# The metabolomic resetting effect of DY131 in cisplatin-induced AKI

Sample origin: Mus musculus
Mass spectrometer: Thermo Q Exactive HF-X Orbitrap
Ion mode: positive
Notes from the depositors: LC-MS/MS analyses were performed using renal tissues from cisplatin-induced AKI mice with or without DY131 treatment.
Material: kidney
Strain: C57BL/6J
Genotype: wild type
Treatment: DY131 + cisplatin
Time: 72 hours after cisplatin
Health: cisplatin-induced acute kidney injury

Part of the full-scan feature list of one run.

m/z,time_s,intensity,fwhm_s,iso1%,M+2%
110.1,267,1.6e5,9,-,-
921.5,267,7.9e4,9,42,-
98.1,267,7.6e4,47,-,-
234.0,267,7.0e4,9,-,-
899.5,267,6.2e4,6,-,-
256.1,267,6.1e4,6,-,-
173.1,267,5.4e4,6,-,-
855.5,267,3.8e4,8,-,-
85.1,268,3.3e5,9,-,-
337.3,268,2.7e5,5,26,25
74.1,268,2.5e5,3,13,-
129.1,268,2.0e5,9,-,-
229.2,268,1.3e5,10,18,-
304.2,268,1.2e5,4,-,-
649.7,268,9.7e4,8,-,-
204.1,268,8.9e4,7,-,-
922.0,268,7.3e4,8,-,-
548.3,268,7.2e4,7,29,-
944.1,268,7.1e4,9,-,-
650.1,268,7.0e4,11,-,-
635.4,268,6.7e4,8,-,-
635.0,268,6.4e4,10,-,-
508.3,268,5.9e4,4,-,-
620.4,268,3.4e4,9,-,-
139.1,269,2.1e5,6,-,-
190.1,269,1.2e5,5,-,-
524.3,269,1.2e5,6,32,-
965.6,269,8.1e4,10,68,-
252.2,269,7.8e4,3,-,-
943.6,269,7.7e4,10,69,-
536.2,269,2.1e4,14,-,-
664.4,270,1.2e5,9,35,-
988.1,270,9.1e4,12,30,-
313.3,270,8.9e4,5,17,-
987.6,270,8.7e4,9,51,-
650.4,270,6.7e4,6,-,-
635.7,270,5.2e4,7,-,-
234.2,270,3.0e4,5,-,-
179.1,270,1.3e4,10,-,-
280.1,271,2.1e5,9,-,-
664.7,271,1.4e5,8,-,-
679.1,271,1.3e5,12,34,-
94.1,271,9.9e4,6,-,-
302.1,271,6.8e4,8,-,-
326.1,271,3.2e4,5,-,-
318.1,271,2.2e4,9,-,-
164.1,271,1.8e4,22,-,-
498.3,272,2.2e5,5,25,-
679.4,272,1.6e5,13,-,-
966.1,272,7.7e4,12,30,-
665.1,272,6.3e4,11,-,-
622.3,272,1.4e4,4,-,-
693.7,273,1.9e5,12,36,-
694.4,273,1.6e5,11,-,-
679.7,273,1.0e5,9,-,-
1010.1,273,9.8e4,9,-,-
1009.6,273,9.1e4,13,65,-
1031.6,273,8.7e4,9,48,-
623.3,273,6.8e4,4,-,-
565.3,273,5.4e4,3,-,-
421.3,273,2.7e4,8,-,-
335.1,273,2.7e4,5,-,-
694.1,274,2.1e5,12,-,-
709.1,274,1.8e5,11,-,-
581.3,274,1.3e5,3,-,-
339.3,274,9.8e4,4,-,-
1032.1,274,7.7e4,11,28,-
484.3,274,5.5e4,4,-,-
639.3,274,4.1e4,6,-,-
783.0,274,2.7e4,6,-,-
225.2,274,2.2e4,30,-,-
723.1,275,2.9e5,12,-,-
237.1,275,5.1e4,12,-,-
209.1,275,2.9e4,8,-,-
260.1,275,2.4e4,9,-,-
737.8,275,3.8e5,13,30,-
738.1,275,3.6e5,12,-,-
723.4,275,3.2e5,12,-,-
708.8,275,2.9e5,13,-,-
708.4,275,2.7e5,10,25,-
738.4,275,2.7e5,12,-,-
753.1,275,2.3e5,13,-,-
723.8,275,2.1e5,12,-,-
118.1,275,1.9e5,16,-,-
244.1,275,1.5e5,7,-,-
264.1,275,9.0e4,10,-,-
186.1,275,3.8e4,23,-,-
213.1,275,2.1e4,11,-,-
601.0,275,2.0e4,5,-,-
320.0,275,1.9e4,9,-,-
752.4,276,3.2e5,13,-,-
182.0,276,1.6e5,18,-,-
555.3,276,1.5e5,5,-,-
313.3,276,1.2e5,5,-,-
573.3,276,8.0e4,4,-,-
185.0,276,6.8e4,15,-,-
238.1,276,6.6e4,6,-,-
241.0,276,4.9e4,15,-,-
703.1,276,3.5e4,14,-,-
326.2,277,7.3e4,4,-,-
203.1,277,3.0e4,6,-,-
231.1,278,1.8e5,7,-,-
224.1,278,8.4e4,8,-,-
177.1,278,6.6e4,7,-,-
77.0,279,5.5e4,5,-,-
183.1,279,5.3e4,14,-,-
680.4,279,5.2e4,9,-,-
680.8,279,4.2e4,6,-,-
788.8,279,3.0e4,6,-,-
776.1,279,2.2e4,5,-,-
625.4,279,2.0e4,4,-,-
256.1,280,1.1e5,4,-,-
709.8,280,8.5e4,5,-,-
695.1,280,6.3e4,5,-,-
695.4,280,5.6e4,5,-,-
623.3,280,5.0e4,6,-,-
645.3,280,4.6e4,6,-,-
1011.6,280,2.4e4,5,-,-
767.1,281,3.6e5,12,41,-
753.5,281,1.3e5,13,-,-
710.1,281,7.8e4,5,-,-
314.1,281,4.8e4,7,-,-
635.1,281,4.5e4,7,-,-
767.5,282,3.8e5,13,55,-
797.5,282,1.5e5,10,-,-
739.5,282,1.4e5,6,-,-
724.8,282,1.3e5,5,-,-
739.1,282,1.3e5,7,-,-
724.4,282,1.2e5,6,-,-
201.0,282,1.0e5,17,-,-
739.8,282,9.0e4,5,-,-
725.1,282,8.6e4,4,-,-
358.1,282,5.9e4,6,-,-
172.1,282,5.9e4,11,-,-
82.1,282,2.9e4,35,-,-
781.8,283,3.9e5,13,40,-
782.5,283,3.4e5,12,77,-
767.8,283,3.0e5,11,76,-
754.1,283,2.2e5,5,-,-
91.1,283,1.5e5,7,-,-
769.1,283,1.4e5,5,-,-
754.5,283,1.1e5,5,-,-
724.1,283,9.8e4,17,-,-
305.1,283,4.6e4,6,-,-
283.1,283,3.5e4,6,-,-
782.1,284,3.9e5,13,60,-
251.1,284,3.1e5,6,-,-
107.0,284,2.7e5,6,-,-
131.0,284,2.1e5,5,-,-
149.1,284,1.9e5,6,-,-
226.2,284,1.4e5,17,-,-
841.5,284,1.4e5,8,-,-
190.1,284,1.3e5,5,-,-
885.2,284,1.1e5,6,-,-
446.2,284,9.0e4,4,-,-
490.3,284,7.7e4,4,-,-
402.2,284,7.0e4,5,-,-
254.1,284,4.7e4,5,-,-
215.0,284,4.5e4,5,-,-
689.9,284,4.1e4,4,-,-
811.1,285,3.7e5,10,41,-
796.5,285,3.3e5,12,-,-
811.8,285,2.9e5,13,71,-
841.2,285,2.7e5,10,72,-
298.1,285,2.5e5,8,-,-
798.5,285,2.1e5,4,-,-
783.8,285,1.8e5,5,-,-
899.5,285,1.6e5,5,-,-
813.2,285,1.5e5,6,-,-
869.8,285,1.4e5,8,-,-
288.2,285,1.3e5,4,-,-
534.3,285,7.4e4,4,-,-
645.9,285,7.0e4,7,-,-
295.1,285,6.7e4,7,-,-
219.1,285,4.0e4,8,-,-
337.1,285,3.5e4,5,-,-
826.2,286,3.5e5,11,57,-
855.5,286,3.3e5,12,-,-
825.8,286,3.2e5,10,50,-
797.1,286,3.2e5,11,55,-
155.0,286,3.1e5,4,-,-
840.8,286,3.1e5,9,61,-
826.5,286,2.8e5,10,77,-
146.1,286,2.5e5,4,-,-
870.2,286,2.5e5,7,-,-
855.8,286,2.1e5,11,-,-
884.5,286,1.2e5,7,-,-
175.1,286,1.2e5,3,-,-
275.0,286,9.1e4,4,-,-
855.2,287,2.7e5,15,-,-
827.9,287,1.7e5,5,-,-
870.5,287,1.6e5,7,-,-
884.9,288,2.3e5,6,-,-
88.1,291,1.6e5,7,-,-
257.1,294,3.9e5,4,-,-
148.1,295,2.5e5,13,-,-
176.1,295,1.6e5,6,-,-
190.1,296,2.0e5,6,-,-
306.1,296,1.6e5,6,-,-
90.1,297,1.0e5,20,-,-
247.2,298,2.5e5,6,-,-
270.2,298,7.3e4,6,-,-
276.2,299,2.6e5,4,-,-
271.1,299,1.6e5,6,-,-
196.0,299,1.2e5,18,-,-
255.1,299,1.1e5,7,-,-
232.1,299,7.4e4,5,-,-
291.1,299,5.7e4,18,-,-
189.1,299,1.3e5,5,-,-
342.2,299,1.2e5,4,-,-
226.1,299,5.5e4,11,-,-
293.1,299,4.8e4,8,-,-
186.1,300,1.2e5,4,-,-
139.1,300,6.4e4,11,-,-
172.1,300,5.6e4,7,-,-
228.1,300,4.3e4,6,-,-
117.1,301,2.8e5,7,-,-
112.1,301,2.8e5,18,-,-
202.1,301,2.2e5,13,-,-
205.1,301,7.3e4,5,-,-
80.0,301,3.3e4,15,-,-
195.0,302,8.6e4,19,-,-
759.6,302,3.8e4,8,-,-
992.2,303,6.8e4,13,-,-
239.1,303,6.3e4,5,-,-
256.2,303,5.3e4,10,-,-
98.1,303,5.2e4,17,-,-
977.6,303,4.8e4,7,-,-
933.2,303,3.1e4,7,-,-
819.5,303,2.5e4,7,-,-
234.1,304,1.7e5,5,-,-
201.0,304,1.2e5,19,-,-
339.0,304,9.9e4,14,-,-
185.0,304,9.9e4,19,-,-
775.4,304,3.1e4,7,-,-
241.0,305,1.1e5,18,-,-
200.0,305,1.0e5,19,-,-
226.2,305,9.1e4,13,-,-
341.2,305,8.6e4,4,-,-
298.1,305,8.1e4,11,-,-
125.1,305,8.0e4,13,-,-
237.1,305,6.1e4,10,-,-
963.2,305,4.7e4,10,-,-
256.3,305,4.5e4,11,-,-
962.6,305,4.1e4,8,-,-
146.0,305,3.4e4,11,-,-
281.0,305,3.1e4,9,-,-
74.0,305,2.6e4,9,-,-
199.0,306,3.4e5,38,22,-
96.0,306,6.3e4,17,-,-
962.9,306,6.3e4,7,-,-
977.9,306,5.9e4,5,-,-
178.1,306,2.4e4,7,-,-
138.1,307,1.3e5,4,-,-
1021.6,307,6.6e4,8,-,-
978.6,307,3.9e4,7,-,-
804.0,307,3.1e4,11,-,-
297.0,307,2.6e4,8,-,-
111.1,308,3.3e5,12,-,-
83.1,308,1.2e5,14,-,-
154.0,308,8.2e4,19,-,-
781.6,308,6.1e4,6,-,-
814.7,308,4.6e4,5,-,-
210.0,308,4.2e4,8,-,-
1008.6,308,4.1e4,5,-,-
993.6,308,4.1e4,6,-,-
964.6,308,4.0e4,5,-,-
142.1,308,2.9e4,5,-,-
139.0,309,1.7e5,20,-,-
215.1,309,1.4e5,5,-,-
232.0,309,8.0e4,5,-,-
175.1,309,7.3e4,7,-,-
158.1,309,6.1e4,7,-,-
826.0,309,5.5e4,7,-,-
1036.3,309,5.1e4,8,-,-
815.0,309,5.1e4,7,-,-
1007.9,309,5.0e4,9,-,-
978.9,309,4.8e4,5,-,-
993.9,309,4.4e4,4,-,-
1007.3,309,4.3e4,9,-,-
1036.6,309,4.1e4,6,-,-
920.2,309,3.1e4,8,-,-
260.1,310,2.4e5,4,-,-
155.1,310,8.6e4,11,-,-
97.1,310,7.2e4,19,-,-
212.1,310,5.2e4,4,-,-
803.5,310,5.2e4,8,77,-
1021.9,310,5.1e4,8,-,-
248.0,310,4.3e4,4,-,-
803.7,310,3.9e4,4,-,-
1006.6,310,3.8e4,8,-,-
194.2,310,3.1e4,6,-,-
771.0,310,3.0e4,7,-,-
109.1,310,2.9e4,6,-,-
129.1,311,7.9e4,10,-,-
848.0,311,6.4e4,9,-,-
180.0,311,6.1e4,15,-,-
1022.6,311,4.4e4,6,-,-
826.5,311,3.6e4,7,-,-
149.1,311,3.0e4,8,-,-
288.1,312,3.5e5,5,29,-
837.3,312,4.8e4,6,-,-
837.9,312,3.0e4,5,-,-
279.0,313,2.1e5,5,-,-
263.1,313,1.3e5,4,-,-
153.1,313,1.2e5,5,-,-
225.0,313,8.3e4,15,-,-
827.0,313,6.9e4,4,-,-
323.0,313,6.6e4,18,-,-
847.8,313,6.1e4,8,-,-
859.7,313,5.4e4,5,-,-
320.1,313,1.8e5,5,-,-
237.2,313,1.6e5,3,-,-
304.1,313,3.9e4,6,-,-
116.1,314,2.7e5,10,-,-
84.1,314,2.5e5,37,-,-
101.1,314,1.9e5,13,-,-
119.7,315,2.7e5,5,-,-
230.0,316,2.1e5,5,-,-
83.1,316,1.7e5,20,-,-
94.1,316,9.2e4,9,-,-
287.0,316,8.9e4,6,-,-
270.0,317,3.8e5,6,-,-
773.1,317,1.7e5,6,-,-
939.6,317,1.2e5,5,-,-
314.0,317,1.0e5,13,-,-
175.1,318,3.5e5,4,-,-
330.0,318,3.4e5,13,-,-
148.0,318,2.3e5,10,-,-
171.1,318,2.0e5,10,-,-
292.0,319,1.7e5,13,-,-
106.1,320,2.1e5,4,-,-
310.1,320,2.1e5,16,-,-
193.0,320,1.3e5,6,-,-
433.2,321,2.3e5,4,-,-
387.0,321,1.9e5,7,-,-
398.0,321,9.2e4,5,-,-
90.1,321,7.1e4,14,-,-
260.1,321,3.8e4,5,-,-
269.1,322,1.1e5,5,-,-
166.1,323,1.3e5,14,-,-
100.1,323,1.1e5,13,-,-
247.0,323,8.3e4,5,-,-
307.0,323,6.5e4,7,-,-
257.1,323,4.3e4,7,-,-
109.1,323,4.0e4,11,-,-
237.2,323,2.7e4,6,-,-
209.1,323,3.7e5,6,-,-
219.0,323,3.4e5,5,-,-
159.1,323,2.8e5,5,-,-
263.1,323,2.7e5,9,-,-
383.1,323,1.6e5,4,-,-
261.1,323,7.5e4,8,-,-
186.1,323,7.1e4,6,-,-
157.1,323,2.9e4,6,-,-
391.1,324,3.3e5,5,-,-
243.1,324,2.6e5,6,-,-
242.1,324,1.9e5,10,-,-
271.2,324,1.7e5,6,-,-
407.1,324,1.6e5,4,-,-
279.0,324,1.6e5,6,-,-
320.1,324,1.5e5,6,-,-
344.0,324,1.5e5,6,-,-
228.1,324,9.0e4,5,-,-
284.1,324,5.7e4,5,-,-
359.1,324,5.2e4,7,-,-
110.1,324,5.1e4,11,-,-
173.1,324,4.6e4,10,-,-
236.1,324,3.6e4,5,-,-
155.1,325,1.5e5,14,-,-
332.0,325,9.6e4,9,-,-
344.2,325,8.4e4,14,-,-
225.1,325,5.0e4,9,-,-
180.0,325,4.5e4,10,-,-
147.0,326,3.5e5,6,-,-
91.1,326,3.4e5,5,-,-
144.1,327,2.1e5,5,-,-
201.0,327,8.5e4,11,-,-
194.2,327,4.9e4,8,-,-
195.0,327,4.1e4,8,-,-
302.1,327,3.4e4,6,-,-
304.1,328,5.4e4,9,-,-
152.1,328,4.4e4,12,-,-
288.3,328,3.6e4,8,-,-
430.2,328,3.1e4,9,-,-
111.1,329,3.5e5,15,-,-
277.1,329,2.3e5,6,-,-
98.1,329,1.1e5,8,-,-
75.1,329,9.4e4,6,-,-
125.1,329,7.7e4,14,-,-
88.1,329,4.9e4,16,-,-
128.1,330,2.0e5,13,-,-
208.2,330,1.6e5,8,-,-
174.1,330,8.0e4,5,-,-
131.1,330,6.5e4,6,-,-
139.1,330,6.4e4,12,-,-
299.1,330,6.0e4,8,-,-
157.1,331,3.3e5,4,-,-
314.9,331,1.9e5,6,-,-
146.0,331,1.2e5,4,-,-
